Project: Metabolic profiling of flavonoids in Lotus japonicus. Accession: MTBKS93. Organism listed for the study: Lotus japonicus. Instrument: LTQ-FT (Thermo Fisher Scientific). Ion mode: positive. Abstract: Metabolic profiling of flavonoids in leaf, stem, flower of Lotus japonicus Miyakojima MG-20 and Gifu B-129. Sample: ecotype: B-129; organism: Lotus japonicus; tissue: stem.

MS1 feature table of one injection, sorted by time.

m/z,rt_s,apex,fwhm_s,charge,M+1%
920.3545,2354,9.7e3,21,-,-
247.3762,2354,7.0e3,31,-,-
821.2478,2356,3.8e4,11,1,49
885.3184,2356,3.7e4,13,1,60
333.6494,2356,3.6e4,16,-,-
453.3365,2356,2.9e4,11,-,-
374.5652,2356,2.4e4,372,-,-
791.4214,2356,2.4e4,11,-,-
533.1294,2356,2.4e4,11,-,-
809.4315,2356,1.9e4,11,-,-
1121.5733,2356,1.8e4,11,1,71
333.6457,2356,1.7e4,16,-,-
1305.1620,2356,1.4e4,16,-,-
247.3739,2356,1.2e4,21,-,-
1126.6459,2356,1.1e4,23,-,-
280.9221,2356,1.1e4,240,-,-
330.1695,2356,1.1e4,18,-,-
316.7003,2356,8.9e3,13,-,-
989.5886,2356,5.0e3,18,-,-
405.2117,2359,9.2e3,18,-,-
367.2292,2359,9.1e3,34,-,-
559.8616,2359,8.0e3,80,-,-
236.1836,2359,7.0e3,79,-,-
764.3129,2362,2.7e4,18,-,-
775.2082,2362,2.5e4,10,-,-
697.1983,2362,2.3e4,16,-,-
423.1292,2362,2.1e4,16,2,82
867.1841,2362,1.6e4,13,-,-
553.7804,2362,1.5e4,13,-,-
425.6120,2362,1.4e4,13,-,-
975.5175,2362,1.3e4,10,-,-
811.2292,2362,1.1e4,19,-,-
1101.6280,2362,7.9e3,82,-,-
417.8736,2364,3.0e4,16,3,72
479.7615,2364,3.0e4,19,2,53
417.8703,2364,2.9e4,13,3,75
651.4111,2364,2.8e4,24,-,-
417.8795,2364,2.5e4,16,3,75
730.2793,2364,2.5e4,13,-,-
536.2640,2364,2.3e4,10,-,-
418.2048,2364,1.8e4,16,-,-
479.7553,2364,1.3e4,17,-,-
711.1778,2364,1.3e4,22,-,-
562.8357,2364,1.3e4,49,-,-
851.1967,2364,1.1e4,16,-,-
381.0357,2364,1.1e4,57,-,-
1255.5314,2364,8.6e3,16,-,-
1109.5205,2364,7.7e3,13,-,-
207.1592,2364,7.7e3,24,-,-
418.5373,2364,6.2e3,13,-,-
637.7888,2364,5.9e3,13,-,-
378.0447,2364,4.5e3,27,-,-
1262.1308,2367,2.6e4,13,2,163
439.3574,2367,2.5e4,17,-,-
941.5112,2367,2.4e4,17,-,-
981.5042,2367,2.3e4,19,1,86
783.4532,2367,1.8e4,11,-,-
1276.1023,2367,1.7e4,13,-,-
1275.5442,2367,1.5e4,13,1,74
1437.5150,2367,1.4e4,16,-,-
637.8012,2367,1.3e4,19,-,-
313.4045,2367,1.2e4,16,-,-
545.7830,2367,1.2e4,13,2,99
961.4998,2367,1.0e4,17,-,-
305.1427,2367,8.3e3,90,-,-
945.4760,2367,8.1e3,11,-,-
1124.5546,2367,4.9e3,19,-,-
1173.0930,2369,2.4e4,11,-,-
797.4691,2369,2.2e4,14,-,-
405.4620,2369,9.4e3,37,-,-
1124.7870,2369,7.7e3,19,-,-
559.3527,2369,6.9e3,113,-,-
378.0295,2372,2.0e4,19,-,-
1139.6094,2372,1.1e4,165,-,-
272.1914,2372,1.1e4,27,-,-
1337.5663,2372,9.8e3,17,-,-
405.4544,2372,8.7e3,202,-,-
569.8170,2372,5.7e3,17,-,-
584.2343,2375,3.8e4,14,-,-
767.2276,2375,2.0e4,11,-,-
718.2534,2375,1.7e4,14,-,-
355.6363,2375,1.3e4,14,-,-
633.2397,2375,1.3e4,14,-,-
728.2765,2378,2.9e4,14,-,-
733.2322,2378,1.9e4,17,-,-
561.8643,2378,7.7e3,54,-,-
367.2375,2378,6.7e3,68,3,78
1239.6017,2381,2.6e4,17,1,82
920.1936,2381,2.2e4,8,-,-
224.5539,2381,1.9e4,16,-,-
1057.3828,2381,1.2e4,11,-,-
899.2965,2383,1.6e4,10,-,-
471.0827,2383,1.0e4,10,-,-
224.7348,2383,5.7e3,71,-,-
203.0937,2383,4.6e3,50,-,-
853.2533,2386,2.7e4,13,1,39
570.3256,2386,1.7e4,28,-,-
374.8998,2386,1.3e4,49,-,-
818.4131,2386,7.5e3,50,2,111
378.0306,2389,2.2e4,17,-,-
453.1758,2389,1.8e4,12,-,-
849.4154,2391,1.8e4,26,-,-
229.1410,2391,5.7e3,32,-,-
960.5257,2395,2.0e4,18,-,-
305.1426,2395,9.8e3,50,-,-
494.2237,2399,3.8e4,14,-,-
294.2640,2399,2.7e4,50,-,-
1091.5640,2399,1.9e4,18,-,-
405.4589,2399,1.3e4,18,-,-
811.3960,2399,1.1e4,54,-,-
405.2037,2399,1.1e4,79,-,-
224.1856,2399,8.4e3,61,-,-
665.2821,2399,7.8e3,31,-,-
375.2248,2399,7.1e3,40,-,-
287.1620,2399,6.2e3,100,-,-
551.8467,2399,5.8e3,50,-,-
203.0951,2399,5.4e3,91,-,-
377.0365,2399,3.8e3,23,-,-
559.8557,2399,3.4e3,26,-,-
644.3130,2403,3.2e4,13,-,-
649.2683,2403,3.2e4,10,-,-
499.1788,2403,2.1e4,14,-,-
477.1970,2403,2.1e4,16,-,-
1192.5750,2403,1.8e4,15,1,61
409.0898,2403,1.4e4,16,-,-
217.5454,2403,1.1e4,18,-,-
850.3049,2403,9.4e3,26,-,-
367.2332,2403,7.4e3,63,-,-
1123.5374,2403,7.1e3,74,-,-
375.2343,2403,6.7e3,21,-,-
235.1805,2406,3.5e4,13,-,-
891.1592,2406,2.8e4,13,-,-
761.2266,2406,2.4e4,12,-,-
217.5470,2406,1.2e4,15,-,-
589.1920,2406,1.1e4,18,-,-
436.0880,2406,5.0e3,18,-,-
457.0745,2409,2.8e4,18,-,-
1123.7969,2409,7.0e3,106,-,-
569.8175,2409,4.2e3,53,-,-
534.2483,2412,1.4e4,44,-,-
281.1702,2412,7.1e3,53,-,-
842.3090,2414,1.2e4,14,-,-
267.2360,2414,7.2e3,61,-,-
405.4593,2417,1.3e4,140,-,-
380.0278,2417,8.2e3,21,-,-
1238.4142,2420,3.0e4,11,-,-
1141.6589,2420,2.2e4,258,-,-
1219.4713,2420,1.9e4,16,1,105
314.1089,2420,7.1e3,13,-,-
1120.6818,2420,3.9e3,29,-,-
562.8356,2425,1.3e4,63,-,-
613.3210,2425,1.2e4,77,-,-
224.5541,2428,3.5e4,17,-,-
1081.2812,2428,2.3e4,17,-,-
812.4199,2428,8.8e3,21,-,-
609.2590,2428,8.6e3,145,-,-
570.3310,2428,7.9e3,18,-,-
559.8709,2428,6.5e3,21,-,-
1125.7484,2428,5.9e3,35,-,-
374.8993,2430,1.5e4,60,-,-
982.3552,2430,1.4e4,12,-,-
1075.4921,2430,1.2e4,27,-,-
1142.6594,2430,1.1e4,48,-,-
947.3180,2430,1.0e4,13,-,-
563.3451,2430,9.1e3,71,-,-
281.1728,2430,7.4e3,46,-,-
294.2639,2435,2.4e4,18,-,-
270.1392,2435,3.8e3,26,-,-
720.2900,2437,3.1e4,14,1,44
378.0305,2437,2.2e4,32,-,-
540.9472,2437,1.6e4,32,-,-
1136.5829,2437,1.3e4,11,-,-
1107.5579,2437,1.3e4,28,1,83
382.0295,2437,6.6e3,17,-,-
550.8410,2440,1.5e4,45,-,-
569.8270,2440,1.0e4,168,2,52
224.1858,2440,9.1e3,32,-,-
235.1805,2443,3.6e4,40,-,-
489.1863,2443,1.5e4,12,-,-
242.1183,2443,1.0e4,11,-,-
526.2189,2446,3.7e4,14,-,-
501.1007,2446,2.6e4,21,-,-
332.6415,2446,2.4e4,12,-,-
647.2716,2446,2.0e4,14,-,-
294.2639,2446,2.0e4,27,-,-
808.2660,2446,1.9e4,9,-,-
681.2771,2446,1.9e4,35,-,-
1361.6008,2446,1.9e4,14,1,82
813.2213,2446,1.8e4,14,-,-
1147.7580,2446,1.7e4,20,-,-
687.2642,2446,1.7e4,15,-,-
332.6390,2446,1.2e4,30,-,-
559.3541,2446,6.7e3,28,2,71
995.4835,2449,2.6e4,15,1,71
479.1107,2449,1.9e4,24,-,-
1139.6086,2452,1.3e4,24,-,-
1126.6453,2452,1.1e4,29,-,-
682.2345,2452,1.1e4,16,-,-
305.1428,2452,8.8e3,59,-,-
1289.6148,2454,3.5e4,16,1,59
943.5276,2454,2.6e4,22,1,52
1267.5784,2454,2.4e4,14,1,51
633.8174,2454,2.0e4,16,2,60
817.2190,2454,1.7e4,16,-,-
859.2257,2454,1.3e4,16,-,-
405.7090,2454,8.5e3,121,-,-
203.0951,2454,6.4e3,68,-,-
561.8643,2454,6.0e3,60,2,61
811.8982,2454,5.5e3,31,-,-
1101.2376,2454,3.9e3,21,-,-
881.2329,2458,2.6e4,16,1,51
765.2795,2458,2.2e4,13,-,-
224.5530,2458,1.3e4,16,-,-
272.1913,2458,1.1e4,56,-,-
1101.6279,2458,7.8e3,25,-,-
812.4224,2458,7.4e3,22,-,-
1123.6071,2468,2.3e4,21,-,-
533.1293,2468,8.5e3,13,-,-
305.1427,2468,8.1e3,103,-,-
281.1727,2468,5.2e3,28,-,-
204.6087,2470,1.3e4,15,-,-
821.9089,2470,9.5e3,36,-,-
617.4054,2473,3.2e4,12,-,-
839.4070,2473,2.1e4,10,-,-
272.4777,2473,2.1e4,12,-,-
204.6080,2473,1.8e4,10,-,-
272.4737,2473,1.8e4,15,3,50
272.4758,2473,1.8e4,15,3,52
204.6065,2473,1.3e4,12,-,-
635.4155,2473,1.0e4,12,-,-
272.1913,2473,8.9e3,20,-,-
204.8580,2473,7.4e3,12,-,-
204.3576,2473,7.1e3,12,-,-
898.4798,2475,2.6e4,12,-,-
981.5040,2475,2.4e4,10,-,-
1170.4601,2475,1.4e4,10,-,-
1140.6135,2475,9.5e3,66,-,-
540.2343,2477,1.9e4,13,-,-
405.2108,2477,1.1e4,23,-,-
375.2343,2477,6.7e3,45,-,-
1122.4995,2477,6.4e3,40,-,-
551.8446,2477,5.2e3,22,-,-
541.1895,2480,3.5e4,15,1,35
501.1968,2480,1.8e4,13,-,-
719.2903,2480,1.7e4,10,-,-
570.3257,2480,1.6e4,26,-,-
1119.5144,2480,6.4e3,44,-,-
697.2913,2480,6.4e3,10,-,-
660.2502,2483,3.3e4,13,-,-
1141.5411,2483,9.9e3,35,-,-
267.2359,2483,8.1e3,92,-,-
665.2059,2485,2.7e4,14,-,-
378.0292,2488,1.8e4,18,-,-
229.1410,2488,8.8e3,34,-,-
563.3510,2488,6.2e3,48,-,-
224.7347,2488,6.1e3,51,-,-
990.5285,2491,2.1e4,17,-,-
1118.6817,2491,1.6e4,355,1,84
1125.6125,2491,7.6e3,44,-,-
380.0276,2491,7.5e3,55,-,-
1006.3567,2494,3.1e4,18,-,-
294.2640,2494,2.1e4,20,-,-
1011.3130,2494,1.7e4,15,-,-
821.4061,2494,1.2e4,144,-,-
689.2796,2494,1.1e4,21,-,-
570.8283,2494,1.1e4,71,-,-
224.1857,2494,1.0e4,59,-,-
719.4014,2498,2.8e4,15,-,-
701.3901,2498,2.2e4,15,-,-
1075.4577,2498,1.3e4,20,-,-
971.2862,2498,9.7e3,15,-,-
811.3963,2498,8.8e3,70,-,-
901.3374,2502,1.7e4,19,-,-
1269.6126,2506,2.7e4,15,1,63
815.2775,2506,2.5e4,27,1,38
374.8944,2506,1.6e4,339,-,-
841.2773,2506,7.4e3,19,-,-
559.8544,2506,4.8e3,43,-,-
1102.6592,2510,2.8e4,779,-,-
1123.6065,2510,2.3e4,46,-,-
562.3607,2510,5.6e3,115,-,-
827.2919,2513,1.4e4,26,-,-
833.4209,2513,8.6e3,26,-,-
1008.3235,2513,5.9e3,29,-,-
989.3088,2513,5.8e3,46,-,-
1101.7603,2513,5.2e3,30,-,-
797.2817,2517,1.6e4,29,-,-
811.2819,2517,1.0e4,36,-,-
305.1396,2517,6.7e3,64,-,-
521.1986,2517,5.3e3,29,-,-
523.6746,2517,5.2e3,26,-,-
985.2977,2521,1.5e4,15,-,-
559.3541,2521,6.7e3,133,-,-
1043.3583,2521,6.0e3,26,-,-
287.1619,2521,5.6e3,26,-,-
1007.3218,2521,5.6e3,43,-,-
367.5644,2521,5.5e3,61,-,-
1146.7104,2521,4.6e3,26,-,-
714.2247,2525,1.5e4,15,-,-
829.2896,2525,1.2e4,19,-,-
1047.3115,2525,8.6e3,26,-,-
1142.6550,2525,7.1e3,63,-,-
641.2084,2528,3.4e4,16,-,-
824.3347,2528,1.7e4,23,-,-
815.2911,2528,8.2e3,20,-,-
270.1384,2528,4.9e3,47,-,-
459.2229,2532,3.7e4,27,-,-
918.3338,2532,2.2e4,20,1,45
561.2891,2532,2.1e4,17,2,43
738.2971,2532,1.8e4,12,-,-
1139.6097,2532,1.2e4,78,-,-
391.2846,2532,1.1e4,70,-,-
1148.7615,2532,6.3e3,47,-,-
561.8110,2532,3.7e3,33,-,-
1144.5601,2536,3.6e4,25,1,30
560.7880,2536,3.3e4,22,2,47
377.0417,2536,2.7e4,47,-,-
494.2599,2536,2.3e4,12,-,-
695.2927,2536,1.2e4,29,-,-
959.4809,2536,9.6e3,19,1,45
1283.6303,2536,9.3e3,16,-,-
1123.7791,2536,6.8e3,68,-,-
373.8596,2536,6.6e3,11,3,62
1161.4859,2538,2.1e4,13,1,55
882.3399,2538,1.8e4,10,-,-
550.8413,2538,1.7e4,127,2,60
560.7799,2538,1.4e4,22,2,74
224.1859,2538,1.1e4,41,-,-
285.1180,2538,7.3e3,16,-,-
1105.7080,2538,6.8e3,55,-,-
941.5110,2541,1.6e4,18,-,-
615.3898,2541,1.3e4,12,-,-
571.7798,2541,7.5e3,18,-,-
688.2427,2543,3.7e4,18,1,34
813.4636,2543,2.9e4,14,-,-
376.0323,2543,2.0e4,33,-,-
600.7779,2543,1.4e4,22,-,-
783.4889,2543,1.0e4,21,-,-
305.1430,2543,9.9e3,70,-,-
457.3682,2543,9.1e3,30,-,-
419.0919,2543,8.6e3,14,-,-
479.7611,2543,8.3e3,30,-,-
373.8644,2543,6.8e3,18,-,-
1124.7987,2543,6.6e3,104,-,-
1104.6613,2543,5.6e3,25,-,-
795.4532,2545,1.7e4,12,-,-
812.4215,2545,9.9e3,25,-,-
207.1592,2545,6.1e3,78,-,-
405.7104,2545,6.0e3,116,-,-
562.8358,2548,1.6e4,114,-,-
541.2986,2550,3.6e4,18,-,-
782.3815,2550,1.3e4,18,-,-
587.3039,2550,1.1e4,27,-,-
1124.5445,2550,6.5e3,71,-,-
541.2821,2550,6.0e3,17,-,-
1367.4451,2553,1.8e4,25,-,-
203.0952,2553,7.3e3,63,-,-
1081.4833,2558,3.7e4,16,-,-
633.7997,2558,2.6e4,30,2,64
617.4054,2558,2.0e4,30,-,-
224.1857,2558,9.8e3,18,-,-
375.2304,2558,6.7e3,96,-,-
270.1398,2558,6.6e3,46,-,-
422.5332,2558,6.3e3,19,-,-
626.8101,2562,3.2e4,16,2,60
976.5207,2562,3.0e4,19,-,-
899.3324,2562,1.6e4,15,-,-
1261.4819,2562,1.4e4,15,-,-
626.7987,2562,1.2e4,15,-,-
367.2380,2562,7.8e3,37,-,-
486.7450,2562,4.7e3,19,-,-
653.2084,2566,3.8e4,18,-,-
894.3760,2566,3.7e4,15,-,-
633.7889,2566,1.2e4,26,-,-
561.8583,2566,1.0e4,211,-,-
374.9023,2566,9.2e3,58,-,-
429.6702,2566,7.7e3,18,-,-
229.6114,2566,7.1e3,18,-,-
989.4963,2570,2.2e4,25,-,-
1135.5094,2570,7.8e3,30,-,-
810.4483,2570,6.6e3,28,-,-
490.1710,2573,3.1e4,14,-,-
1091.5656,2573,2.1e4,18,-,-
618.8019,2573,2.1e4,14,2,60
705.2756,2573,8.4e3,39,-,-
229.1410,2573,8.0e3,48,-,-
551.8461,2573,7.1e3,55,-,-
561.8652,2573,6.6e3,14,-,-
1125.6120,2573,6.3e3,40,-,-
203.0927,2573,6.1e3,42,-,-
378.0448,2573,5.7e3,55,-,-
443.1821,2576,1.5e4,21,-,-
667.2975,2576,9.1e3,38,-,-
975.4838,2576,6.7e3,22,-,-
1237.5368,2576,6.2e3,18,-,-
1062.5500,2580,2.6e4,17,-,-
483.6694,2580,1.2e4,17,-,-
736.3431,2580,1.2e4,14,-,-
1043.3965,2580,7.1e3,28,-,-
1120.5629,2580,7.1e3,17,-,-
